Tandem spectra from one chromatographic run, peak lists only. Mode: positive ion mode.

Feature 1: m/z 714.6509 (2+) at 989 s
picco 58.065: 46
picco 86.096: 71
picco 91.993: 31
picco 105.070: 202
picco 117.070: 104
picco 131.086: 137
picco 145.101: 44
picco 177.537: 30
picco 184.073: 1000
picco 185.077: 62
picco 201.162: 38
picco 272.684: 37
picco 355.297: 104
picco 355.685: 35
picco 384.326: 621
picco 386.341: 155
picco 401.351: 224
picco 415.376: 43
picco 665.592: 51

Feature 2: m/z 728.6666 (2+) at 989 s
picco 105.070: 215
picco 117.070: 113
picco 122.097: 47
picco 131.085: 179
picco 143.085: 37
picco 145.101: 68
picco 157.101: 22
picco 173.133: 21
picco 184.073: 34
picco 187.148: 28
picco 201.163: 34
picco 337.287: 25
picco 355.299: 149
picco 367.299: 52
picco 384.325: 1000
picco 401.352: 507
picco 665.600: 69

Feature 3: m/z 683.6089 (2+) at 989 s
picco 91.992: 24
picco 95.085: 34
picco 100.112: 155
picco 101.115: 41
picco 105.070: 283
picco 109.101: 24
picco 117.070: 145
picco 117.138: 24
picco 122.096: 43
picco 131.085: 209
picco 143.086: 34
picco 145.101: 77
picco 157.101: 28
picco 159.117: 30
picco 173.132: 35
picco 187.148: 46
picco 201.163: 26
picco 355.299: 158
picco 365.360: 70
picco 366.363: 37
picco 367.299: 45
picco 381.384: 90
picco 382.387: 221
picco 383.390: 135
picco 384.326: 1000
picco 401.352: 299
picco 647.635: 198
picco 665.596: 24

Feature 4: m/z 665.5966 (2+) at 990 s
picco 55.054: 22
picco 81.070: 24
picco 83.085: 54
picco 95.085: 22
picco 100.112: 936
picco 105.070: 50
picco 117.070: 35
picco 117.138: 237
picco 131.086: 39
picco 145.101: 26
picco 355.299: 21
picco 364.356: 201
picco 366.372: 224
picco 381.383: 996
picco 382.385: 63
picco 383.399: 1000
picco 384.327: 117
picco 647.643: 727

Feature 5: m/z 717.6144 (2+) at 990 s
picco 60.081: 64
picco 86.097: 55
picco 91.991: 86
picco 103.495: 51
picco 105.070: 755
picco 106.073: 76
picco 117.070: 127
picco 122.096: 113
picco 131.085: 204
picco 145.101: 89
picco 184.073: 1000
picco 201.164: 55
picco 355.299: 104
picco 358.310: 91
picco 359.312: 80
picco 365.282: 52
picco 372.324: 193
picco 373.330: 104
picco 382.311: 115
picco 384.326: 576
picco 385.329: 355
picco 386.341: 259
picco 387.344: 292
picco 399.337: 101
picco 400.321: 52
picco 401.352: 310
picco 402.356: 154
picco 417.348: 123

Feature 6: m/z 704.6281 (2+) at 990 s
picco 86.096: 63
picco 105.070: 168
picco 106.073: 61
picco 117.070: 32
picco 118.073: 24
picco 122.096: 24
picco 125.000: 36
picco 131.085: 50
picco 132.089: 21
picco 184.073: 1000
picco 356.302: 40
picco 357.304: 27
picco 358.310: 116
picco 359.313: 231
picco 360.317: 132
picco 375.336: 36
picco 376.340: 47
picco 377.343: 29
picco 384.326: 78
picco 385.330: 202
picco 386.332: 181
picco 387.334: 44
picco 401.352: 41
picco 402.356: 77
picco 403.360: 96
picco 404.360: 26
picco 641.580: 56
picco 704.632: 55

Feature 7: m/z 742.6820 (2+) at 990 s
picco 58.065: 88
picco 59.060: 32
picco 60.081: 83
picco 82.362: 31
picco 86.096: 87
picco 105.070: 97
picco 117.070: 65
picco 122.097: 35
picco 124.999: 41
picco 126.841: 32
picco 131.085: 69
picco 184.073: 1000
picco 185.077: 86
picco 191.690: 39
picco 215.387: 47
picco 322.189: 42
picco 355.297: 54
picco 384.325: 509
picco 386.341: 77
picco 401.352: 190
picco 405.283: 41
picco 480.554: 38
picco 610.408: 44
picco 665.596: 63

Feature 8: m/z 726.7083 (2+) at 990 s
picco 51.106: 27
picco 55.818: 34
picco 92.550: 42
picco 100.112: 359
picco 100.166: 37
picco 139.809: 41
picco 184.073: 226
picco 215.118: 50
picco 272.403: 51
picco 364.357: 205
picco 381.383: 1000
picco 382.311: 60
picco 383.399: 53
picco 384.326: 50
picco 513.221: 44
picco 526.619: 44
picco 645.628: 796

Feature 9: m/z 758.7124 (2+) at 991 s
picco 53.870: 59
picco 74.096: 1000
picco 80.403: 60
picco 105.070: 253
picco 150.118: 78
picco 163.553: 72
picco 184.073: 355
picco 215.673: 73
picco 222.106: 76
picco 245.044: 70
picco 250.198: 72
picco 253.000: 85
picco 384.325: 382
picco 386.340: 141
picco 401.350: 153
picco 414.372: 440
picco 652.292: 79
picco 697.485: 83

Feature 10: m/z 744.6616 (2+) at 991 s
picco 53.814: 53
picco 54.748: 44
picco 57.083: 46
picco 60.081: 195
picco 68.118: 44
picco 71.457: 42
picco 95.085: 77
picco 105.070: 588
picco 117.070: 116
picco 122.096: 102
picco 131.085: 168
picco 144.113: 52
picco 145.100: 77
picco 184.073: 851
picco 185.076: 100
picco 253.190: 48
picco 292.936: 53
picco 355.298: 147
picco 382.310: 148
picco 384.326: 962
picco 386.341: 1000
picco 399.337: 137
picco 400.361: 72
picco 401.353: 497
picco 403.369: 210
picco 417.347: 92
picco 663.583: 102
picco 667.608: 89

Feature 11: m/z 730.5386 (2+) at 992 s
picco 86.096: 22
picco 95.085: 23
picco 105.070: 393
picco 117.070: 78
picco 122.096: 51
picco 131.085: 94
picco 145.101: 41
picco 184.073: 333
picco 355.300: 74
picco 367.298: 31
picco 384.325: 557
picco 385.329: 41
picco 386.341: 1000
picco 401.352: 278
picco 403.367: 261
picco 667.613: 77

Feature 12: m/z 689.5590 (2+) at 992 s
picco 86.096: 80
picco 91.998: 24
picco 105.070: 31
picco 125.000: 26
picco 184.073: 1000
picco 358.308: 48
picco 359.312: 60
picco 384.325: 30
picco 385.330: 30

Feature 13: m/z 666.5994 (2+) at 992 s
picco 55.054: 31
picco 83.085: 48
picco 88.909: 24
picco 100.112: 1000
picco 101.115: 142
picco 105.070: 46
picco 117.070: 29
picco 117.139: 222
picco 118.142: 33
picco 126.318: 25
picco 131.086: 33
picco 204.451: 24
picco 211.962: 26
picco 258.292: 27
picco 364.357: 90
picco 365.359: 186
picco 366.372: 106
picco 367.377: 145
picco 381.383: 535
picco 382.386: 685
picco 383.399: 522
picco 384.326: 55
picco 384.351: 35
picco 384.402: 679
picco 385.329: 43
picco 634.389: 24
picco 648.648: 765
picco 653.566: 31

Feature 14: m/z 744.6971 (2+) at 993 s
picco 59.061: 59
picco 60.081: 130
picco 60.675: 37
picco 86.096: 92
picco 91.992: 56
picco 105.070: 490
picco 117.070: 119
picco 122.096: 125
picco 131.085: 176
picco 184.073: 549
picco 185.076: 79
picco 215.767: 47
picco 319.718: 46
picco 321.418: 46
picco 355.299: 114
picco 356.553: 42
picco 382.310: 148
picco 384.325: 1000
picco 384.372: 75
picco 385.330: 55
picco 386.341: 928
picco 397.126: 46
picco 399.335: 143
picco 400.360: 52
picco 401.352: 446
picco 403.368: 185
picco 667.607: 84
picco 700.659: 51

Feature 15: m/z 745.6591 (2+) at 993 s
picco 60.081: 115
picco 72.565: 50
picco 84.996: 48
picco 86.096: 110
picco 101.351: 55
picco 105.070: 313
picco 106.073: 57
picco 117.070: 118
picco 120.420: 51
picco 122.096: 85
picco 131.085: 106
picco 145.101: 105
picco 164.602: 48
picco 184.073: 1000
picco 205.196: 50
picco 355.297: 52
picco 356.305: 55
picco 384.326: 602
picco 385.328: 310
picco 386.342: 303
picco 387.345: 271
picco 401.353: 306
picco 402.355: 169
picco 403.363: 77
picco 417.347: 60
picco 484.038: 65
picco 665.595: 90
picco 668.617: 68

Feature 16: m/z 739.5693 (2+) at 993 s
picco 52.685: 27
picco 58.295: 27
picco 58.853: 26
picco 59.049: 27
picco 77.548: 31
picco 86.096: 99
picco 89.065: 29
picco 89.601: 35
picco 106.363: 30
picco 120.615: 36
picco 141.609: 27
picco 143.751: 36
picco 153.661: 30
picco 160.073: 28
picco 184.073: 1000
picco 185.078: 46
picco 215.283: 28
picco 216.354: 34
picco 374.561: 35
picco 375.440: 35
picco 630.601: 33
picco 708.175: 32
picco 712.047: 36

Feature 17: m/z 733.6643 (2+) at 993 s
picco 86.096: 66
picco 105.070: 60
picco 117.070: 29
picco 125.000: 27
picco 131.085: 28
picco 184.073: 1000
picco 384.325: 109
picco 385.329: 129
picco 386.335: 22
picco 387.344: 43
picco 388.345: 46
picco 401.352: 51
picco 402.354: 84
picco 666.597: 29

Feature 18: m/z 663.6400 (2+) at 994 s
picco 83.085: 28
picco 100.112: 572
picco 117.139: 108
picco 364.357: 255
picco 381.383: 1000
picco 439.201: 24
picco 495.263: 43
picco 645.629: 382

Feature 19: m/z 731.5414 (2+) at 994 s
picco 74.096: 32
picco 81.070: 32
picco 86.096: 41
picco 95.086: 32
picco 105.070: 761
picco 106.073: 145
picco 109.101: 27
picco 117.070: 110
picco 118.073: 37
picco 122.096: 101
picco 131.086: 148
picco 145.101: 42
picco 184.073: 448
picco 185.076: 53
picco 187.149: 27
picco 201.163: 31
picco 355.298: 99
picco 356.302: 85
picco 368.303: 32
picco 384.326: 522
picco 385.329: 593
picco 386.341: 979
picco 387.345: 1000
picco 401.352: 253
picco 402.356: 280
picco 403.367: 228
picco 404.372: 257
picco 668.616: 145

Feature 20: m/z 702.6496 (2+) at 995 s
picco 95.086: 40
picco 105.070: 501
picco 106.073: 43
picco 117.070: 165
picco 118.073: 27
picco 122.096: 76
picco 131.085: 227
picco 132.089: 52
picco 143.085: 27
picco 145.101: 89
picco 159.117: 33
picco 171.117: 36
picco 173.134: 29
picco 184.073: 28
picco 187.148: 45
picco 201.164: 36
picco 355.299: 118
picco 356.303: 101
picco 358.310: 717
picco 367.301: 37
picco 368.303: 32
picco 375.336: 206
picco 384.325: 1000
picco 385.329: 709
picco 401.352: 433
picco 402.355: 336
picco 639.582: 99
picco 666.600: 89

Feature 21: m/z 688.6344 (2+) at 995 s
picco 52.162: 43
picco 60.315: 51
picco 91.992: 93
picco 105.070: 531
picco 106.073: 105
picco 117.070: 102
picco 125.748: 48
picco 131.085: 80
picco 160.201: 49
picco 169.274: 49
picco 184.073: 106
picco 199.132: 49
picco 355.305: 56
picco 356.214: 59
picco 358.310: 1000
picco 373.271: 57
picco 375.335: 234
picco 384.325: 531
picco 385.331: 65
picco 386.334: 123
picco 387.342: 170
picco 388.347: 122
picco 389.352: 113
picco 401.351: 233
picco 547.470: 59
picco 639.578: 145
picco 688.637: 75
picco 696.166: 63

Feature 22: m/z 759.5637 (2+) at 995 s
picco 59.061: 102
picco 74.097: 156
picco 86.096: 61
picco 125.000: 36
picco 184.073: 1000
picco 368.014: 22
picco 385.328: 31
picco 402.357: 21
picco 414.373: 33
picco 415.374: 31
picco 474.090: 21

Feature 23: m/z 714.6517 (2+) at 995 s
picco 58.065: 75
picco 77.581: 74
picco 85.525: 70
picco 86.096: 62
picco 105.070: 556
picco 111.495: 65
picco 117.070: 93
picco 131.086: 151
picco 156.691: 78
picco 184.073: 902
picco 341.552: 87
picco 349.999: 77
picco 353.842: 71
picco 355.300: 111
picco 358.310: 90
picco 384.325: 1000
picco 385.324: 84
picco 386.341: 425
picco 401.353: 332
picco 415.378: 113

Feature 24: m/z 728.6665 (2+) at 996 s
picco 95.085: 22
picco 105.070: 194
picco 117.070: 112
picco 122.096: 36
picco 131.085: 161
picco 143.085: 23
picco 145.101: 59
picco 159.116: 27
picco 171.116: 20
picco 184.073: 24
picco 201.163: 28
picco 355.299: 128
picco 367.300: 44
picco 384.325: 1000
picco 386.341: 37
picco 401.352: 476
picco 665.596: 75

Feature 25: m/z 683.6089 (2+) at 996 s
picco 81.070: 35
picco 83.086: 36
picco 95.085: 35
picco 100.112: 233
picco 101.115: 69
picco 105.070: 268
picco 109.101: 27
picco 117.070: 179
picco 122.096: 57
picco 131.085: 228
picco 143.085: 36
picco 145.101: 68
picco 173.133: 27
picco 187.148: 33
picco 201.164: 34
picco 229.195: 29
picco 355.299: 164
picco 364.356: 27
picco 365.360: 52
picco 366.363: 39
picco 367.299: 59
picco 381.383: 125
picco 382.387: 306
picco 383.390: 198
picco 384.326: 1000
picco 401.352: 305
picco 647.635: 298
picco 665.592: 27

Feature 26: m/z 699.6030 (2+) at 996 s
picco 53.847: 57
picco 54.565: 47
picco 57.245: 42
picco 77.414: 50
picco 86.096: 99
picco 105.070: 380
picco 117.069: 68
picco 122.097: 119
picco 131.086: 157
picco 144.281: 56
picco 145.099: 58
picco 146.580: 50
picco 184.073: 1000
picco 185.131: 69
picco 197.312: 57
picco 214.670: 57
picco 302.673: 62
picco 311.086: 61
picco 314.667: 55
picco 382.311: 261
picco 384.325: 444
picco 399.338: 141
picco 400.319: 68
picco 401.350: 127
picco 417.347: 117
picco 531.165: 67

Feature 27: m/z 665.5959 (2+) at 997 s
picco 83.085: 52
picco 95.085: 26
picco 100.112: 920
picco 105.070: 38
picco 117.138: 186
picco 364.356: 236
picco 366.372: 261
picco 381.383: 992
picco 382.385: 38
picco 383.399: 1000
picco 384.326: 72
picco 647.644: 626

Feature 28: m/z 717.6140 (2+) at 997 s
picco 95.085: 71
picco 105.070: 949
picco 106.073: 148
picco 117.070: 212
picco 122.096: 242
picco 131.085: 227
picco 145.101: 137
picco 159.116: 79
picco 184.074: 562
picco 272.148: 70
picco 355.297: 145
picco 356.302: 74
picco 358.309: 179
picco 359.314: 148
picco 367.300: 98
picco 372.325: 352
picco 373.328: 217
picco 382.309: 94
picco 384.326: 1000
picco 385.330: 475
picco 386.342: 440
picco 387.344: 501
picco 399.335: 108
picco 400.322: 72
picco 401.352: 296
picco 402.355: 115
picco 404.369: 94
picco 417.344: 245

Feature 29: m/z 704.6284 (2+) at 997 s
picco 86.096: 64
picco 105.070: 293
picco 106.073: 154
picco 117.070: 87
picco 118.073: 35
picco 122.096: 53
picco 131.085: 122
picco 132.089: 42
picco 184.073: 1000
picco 355.296: 53
picco 356.302: 52
picco 357.304: 47
picco 358.311: 222
picco 359.313: 360
picco 360.316: 206
picco 376.339: 71
picco 377.344: 70
picco 384.322: 134
picco 385.327: 354
picco 386.332: 372
picco 387.336: 102
picco 401.351: 59
picco 402.355: 180
picco 403.357: 171
picco 404.363: 36
picco 641.585: 66
picco 668.606: 45
picco 704.631: 92

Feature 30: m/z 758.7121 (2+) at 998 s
picco 64.809: 47
picco 68.562: 47
picco 74.096: 1000
picco 75.530: 56
picco 79.704: 62
picco 86.096: 107
picco 97.942: 59
picco 103.233: 53
picco 105.070: 286
picco 126.266: 66
picco 152.128: 61
picco 184.073: 645
picco 191.733: 57
picco 355.204: 70
picco 384.325: 358
picco 386.337: 105
picco 401.352: 198
picco 403.370: 79
picco 414.374: 303
picco 695.921: 83

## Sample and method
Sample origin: Homo sapiens
Mass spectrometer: Thermo Q Exactive Orbitrap
Preparation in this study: Cells washed with saline, scraped into cold methanol with internal standards; polar lipids analysed on a C18 column (A549 also on C30), positive mode, Q Exactive Orbitrap, full scan 220-2500 m/z at 140,000 resolution.
Method: reversed phase C30, positive mode
Strain: A549
Time: 24 hours
Material: lung cancer cells
Genotype: wild type
Study: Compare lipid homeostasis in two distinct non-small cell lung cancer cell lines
